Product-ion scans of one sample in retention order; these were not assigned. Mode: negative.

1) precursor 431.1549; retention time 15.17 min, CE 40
m/z	norm. int.
66.0496	7
116.9289	100
142.9251	72
160.9361	87
246.0558	7
288.3303	8
302.2844	16
343.1415	17
387.1486	24
400.1179	7
431.1514	40

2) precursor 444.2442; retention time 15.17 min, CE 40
m/z	norm. int.
55.9928	6
116.9285	9
173.9548	6
302.2990	17
436.1979	5
444.2443	100

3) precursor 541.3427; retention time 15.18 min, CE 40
m/z	norm. int.
73.0758	6
96.8871	6
96.9604	65
292.1293	7
530.2675	7
541.3432	100

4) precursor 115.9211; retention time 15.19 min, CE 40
m/z	norm. int.
99.9261	39
115.9210	100

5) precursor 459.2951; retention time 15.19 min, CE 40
m/z	norm. int.
51.0332	5
79.9347	4
86.1032	4
152.9959	6
214.9148	8
244.2144	4
270.9217	5
302.3035	14
346.1808	4
359.1696	13
373.1873	25
459.2979	100

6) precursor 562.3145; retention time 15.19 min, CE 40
m/z	norm. int.
54.9206	15
78.9594	23
117.8725	18
254.0065	18
283.2646	100
285.0354	20
302.2978	25
480.3095	51

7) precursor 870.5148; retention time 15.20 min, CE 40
m/z	norm. int.
78.9595	98
129.8739	51
154.8910	55
283.2661	76
288.1314	54
305.2493	77
402.8198	55
718.3746	57
747.6647	59
870.5079	100

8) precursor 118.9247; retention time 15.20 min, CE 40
m/z	norm. int.
99.9262	1
101.9244	2
118.9246	100

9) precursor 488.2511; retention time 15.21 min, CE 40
m/z	norm. int.
100.1297	15
107.9457	14
130.0177	56
131.0139	52
272.3358	15
281.2476	13
356.2306	20
357.2266	24
444.2427	37
470.2370	18
488.2501	100

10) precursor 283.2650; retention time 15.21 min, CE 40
m/z	norm. int.
283.1669	1
283.2648	100
283.3412	1

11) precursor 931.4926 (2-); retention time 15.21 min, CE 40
m/z	norm. int.
152.9966	13
191.6971	4
281.2491	7
290.0898	18
302.2695	9
302.3097	9
350.9393	4
357.6846	4
844.4785	6
857.5424	8
931.5035	100
974.5644	5
1572.8837	6
1573.8740	5

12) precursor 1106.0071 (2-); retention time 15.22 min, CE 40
m/z	norm. int.
159.2028	11
290.0895	44
302.3045	37
356.7308	15
371.6916	13
480.3086	18
1106.0026	100
1530.8407	14
1867.5878	15
1920.9132	17
1921.8833	25

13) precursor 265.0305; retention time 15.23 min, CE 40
m/z	norm. int.
96.9603	13
101.9930	9
131.0142	21
133.0097	100
221.0237	16
265.0314	30

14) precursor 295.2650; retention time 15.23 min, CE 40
m/z	norm. int.
295.1833	1
295.2647	100
295.3390	1

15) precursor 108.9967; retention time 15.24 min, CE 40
m/z	norm. int.
60.9754	5
76.9703	100
86.9824	4
90.9861	6
94.9809	29
108.9965	27

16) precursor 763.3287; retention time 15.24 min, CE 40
m/z	norm. int.
78.9595	13
131.8510	9
152.9954	8
172.9471	10
274.8820	100
302.2721	17
302.3088	16
315.7591	10
501.0930	41
519.1036	33
760.8965	10

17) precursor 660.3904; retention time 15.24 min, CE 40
m/z	norm. int.
72.0265	51
78.9595	100
125.9027	51
169.0872	59
283.2644	65
337.3389	53
390.2987	51
533.5701	50
660.3856	85

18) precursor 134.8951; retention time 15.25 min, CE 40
m/z	norm. int.
80.0726	1
93.0346	1
99.9261	6
120.9771	1
134.8951	100

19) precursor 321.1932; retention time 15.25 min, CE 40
m/z	norm. int.
76.9704	44
94.9808	10
115.8517	3
150.9895	11
287.1505	8
302.0982	4
303.1823	48
305.1605	5
321.1926	100

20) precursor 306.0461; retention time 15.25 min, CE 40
m/z	norm. int.
174.0248	82
175.0214	76
288.0359	100
302.2878	77

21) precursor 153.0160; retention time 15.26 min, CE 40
m/z	norm. int.
78.9591	10
120.8978	5
133.0097	100
134.0090	5
153.0172	21

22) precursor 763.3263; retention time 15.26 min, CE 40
m/z	norm. int.
78.9593	15
274.8814	100
302.2958	21
501.0923	33
519.1036	34
603.4022	12

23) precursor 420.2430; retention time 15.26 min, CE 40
m/z	norm. int.
59.0140	65
88.9089	52
102.9473	54
237.7687	52
284.2671	100
302.2881	90

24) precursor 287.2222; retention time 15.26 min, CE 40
m/z	norm. int.
130.9523	84
186.9079	76
199.9267	83
219.2791	83
262.9060	100

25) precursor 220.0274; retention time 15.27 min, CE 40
m/z	norm. int.
88.0062	5
89.0024	9
143.9260	3
159.8211	2
176.0201	3
202.0179	3
218.0822	3
220.0273	100

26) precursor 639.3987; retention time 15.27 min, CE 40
m/z	norm. int.
125.8617	4
224.9722	5
302.2717	5
302.3079	6
363.1482	32
395.1757	100
498.9438	3
639.3961	29

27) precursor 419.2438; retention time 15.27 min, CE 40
m/z	norm. int.
175.0219	48
236.2763	23
283.2640	100
302.2986	77

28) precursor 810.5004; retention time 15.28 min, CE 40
m/z	norm. int.
78.9592	100
204.8724	27
255.2362	38
302.2769	95
303.2339	79
312.9585	32
327.2329	66
512.9007	33
749.9924	35
771.9966	35
810.4893	93

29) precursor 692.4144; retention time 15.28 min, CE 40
m/z	norm. int.
78.9593	63
101.1395	45
208.7680	44
220.1230	50
274.3251	41
283.2647	100
293.7612	53
346.8116	42
441.2201	45

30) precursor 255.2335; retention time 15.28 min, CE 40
m/z	norm. int.
255.1676	1
255.2337	100
255.2967	1

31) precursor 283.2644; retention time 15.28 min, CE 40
m/z	norm. int.
283.1878	1
283.2650	100

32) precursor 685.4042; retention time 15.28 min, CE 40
m/z	norm. int.
210.9565	5
270.9235	4
347.2548	3
363.1505	35
365.1277	9
381.1602	100
423.1156	8
441.1259	8
459.1357	5
625.3827	60

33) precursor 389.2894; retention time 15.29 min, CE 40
m/z	norm. int.
95.8823	9
105.0176	97
116.9291	18
118.9262	12
144.0340	16
145.0296	100
283.2652	73
320.0563	11
368.3160	11

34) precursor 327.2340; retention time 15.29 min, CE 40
m/z	norm. int.
50.0653	32
59.0137	73
149.1338	34
190.0812	30
226.8643	31
283.2437	98
301.9651	29
327.2317	100

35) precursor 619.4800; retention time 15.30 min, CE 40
m/z	norm. int.
72.0814	6
224.0982	6
258.9176	7
283.2656	100

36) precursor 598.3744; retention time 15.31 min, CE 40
m/z	norm. int.
59.9114	51
78.9594	94
152.9969	93
175.8649	49
209.7775	56
283.2640	100
298.0221	49
411.7039	55
437.2699	86
463.2853	62
562.2838	59

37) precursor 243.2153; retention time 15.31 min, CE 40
m/z	norm. int.
89.0426	2
101.0434	1
141.9290	6
142.9252	11
227.1841	11
243.2154	100

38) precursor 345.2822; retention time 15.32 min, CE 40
m/z	norm. int.
68.9249	44
142.9252	58
162.8817	55
174.8110	54
191.8890	52
196.9052	54
208.8271	52
302.2779	100
302.3120	58

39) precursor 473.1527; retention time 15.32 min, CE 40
m/z	norm. int.
75.9578	6
228.9302	22
302.3001	22
423.1140	17
441.1277	9
455.1422	11
473.1527	100

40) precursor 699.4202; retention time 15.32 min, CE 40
m/z	norm. int.
78.9593	37
101.1400	23
302.2962	100
395.1751	54
423.1139	34
447.3645	22
455.1380	41
639.3979	31

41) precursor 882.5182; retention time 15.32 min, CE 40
m/z	norm. int.
78.9592	100
152.9966	32
242.2539	20
280.8678	16
283.2649	36
467.2568	27
795.4843	24
882.5186	50

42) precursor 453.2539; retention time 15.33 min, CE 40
m/z	norm. int.
59.0141	100
118.8665	4
119.0020	4
149.0099	4
302.2881	18
346.7839	4
393.2311	15

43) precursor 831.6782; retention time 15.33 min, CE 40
m/z	norm. int.
283.2651	100
547.4045	3

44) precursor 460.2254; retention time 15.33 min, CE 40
m/z	norm. int.
59.0141	66
149.1284	8
176.0201	9
283.2658	77
284.2693	23
302.2896	7
460.2238	100

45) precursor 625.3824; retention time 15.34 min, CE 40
m/z	norm. int.
210.9566	7
363.1498	35
365.1281	7
381.1601	100
625.3826	23

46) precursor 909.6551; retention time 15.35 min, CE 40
m/z	norm. int.
141.8511	4
210.9568	8
224.8466	4
263.0728	4
283.2651	26
302.2942	17
303.1395	4
363.1497	40
365.1307	5
381.1601	100
459.9248	4
538.6601	4
596.6031	4
625.3831	72
852.1011	5

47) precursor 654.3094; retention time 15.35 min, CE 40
m/z	norm. int.
101.0704	5
101.9501	5
115.9211	100
121.0988	5
130.9446	62
134.0000	7
209.0605	5
302.3064	18
526.7177	5
575.8485	5

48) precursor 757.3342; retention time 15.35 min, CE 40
m/z	norm. int.
69.1003	7
83.0353	7
88.8974	7
115.9210	100
130.9451	35
220.9622	8
255.2008	7
276.9100	8
283.2666	15
449.7889	7
520.6646	8
537.6496	10

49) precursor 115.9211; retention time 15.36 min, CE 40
m/z	norm. int.
99.9261	39
115.9210	100

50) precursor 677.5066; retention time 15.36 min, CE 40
m/z	norm. int.
283.2652	100
302.2782	5
302.3113	4

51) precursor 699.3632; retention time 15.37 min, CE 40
m/z	norm. int.
61.0013	10
82.0800	11
168.8296	11
171.8905	10
284.9390	12
302.2779	38
302.3201	22
395.1743	20
423.1159	18
439.1067	12
455.1407	17
639.3964	17
699.3641	100

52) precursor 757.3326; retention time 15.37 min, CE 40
m/z	norm. int.
100.9332	7
115.9211	100
130.9447	43
283.2646	11

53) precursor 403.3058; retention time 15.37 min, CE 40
m/z	norm. int.
257.8240	21
283.2655	100
288.1730	21
302.3045	80

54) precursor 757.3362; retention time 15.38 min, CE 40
m/z	norm. int.
115.0453	7
115.9212	100
130.9448	42
283.2650	8
445.1573	6
447.5025	9

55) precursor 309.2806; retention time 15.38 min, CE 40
m/z	norm. int.
309.1973	1
309.2123	1
309.2803	100
309.3689	1
309.3832	1

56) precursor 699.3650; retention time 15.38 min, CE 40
m/z	norm. int.
181.0527	12
302.3026	43
334.6538	14
363.1432	11
395.1740	37
423.1128	17
455.1437	23
543.8926	10
639.3997	16
699.3635	100

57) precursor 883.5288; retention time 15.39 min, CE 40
m/z	norm. int.
78.9592	100
152.9965	51
241.0128	32
245.9782	27
280.3156	29
281.2494	59
299.2133	32
302.2737	81
883.5222	74

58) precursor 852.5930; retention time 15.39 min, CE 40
m/z	norm. int.
73.0779	27
78.9596	30
104.0725	22
131.1631	23
302.2742	36
302.3092	46
322.2485	28
326.1806	24
475.1612	30
607.3711	35
608.3695	93
622.1460	25
852.5958	100

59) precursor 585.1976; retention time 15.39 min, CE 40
m/z	norm. int.
64.0195	13
67.9120	15
78.9596	14
99.9261	73
143.1723	13
149.1359	17
199.8517	17
200.8599	100
298.9480	18
302.2739	20
511.8674	16

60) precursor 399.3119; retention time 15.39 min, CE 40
m/z	norm. int.
59.0140	11
61.9061	9
154.9479	100
302.2975	47
305.8239	12

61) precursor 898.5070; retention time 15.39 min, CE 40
m/z	norm. int.
78.9592	90
78.9768	27
80.9653	36
152.9963	82
172.9445	34
197.0626	30
205.1850	28
283.2650	100
461.8816	37
729.5089	33
811.4703	80

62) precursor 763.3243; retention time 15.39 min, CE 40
m/z	norm. int.
79.0840	15
235.0641	12
274.8811	100
302.2779	37
501.0928	52
519.0991	22
573.5721	14

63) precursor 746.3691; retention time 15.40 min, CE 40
m/z	norm. int.
74.9095	26
132.1102	26
302.3014	100
397.2083	31
630.9354	28
686.3437	63

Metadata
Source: Mus musculus
Mass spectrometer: Thermo Q Exactive HF hybrid Orbitrap
Material: anterior cingulate cortex
Genotype: FMR1 knockout
Run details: treatment: KO; chromatography: Reversed phase; Thermo Hypersil GOLD aQ (100 x 2.1mm,1.9um); sample source: Anterior Cingulate Cortex
Study: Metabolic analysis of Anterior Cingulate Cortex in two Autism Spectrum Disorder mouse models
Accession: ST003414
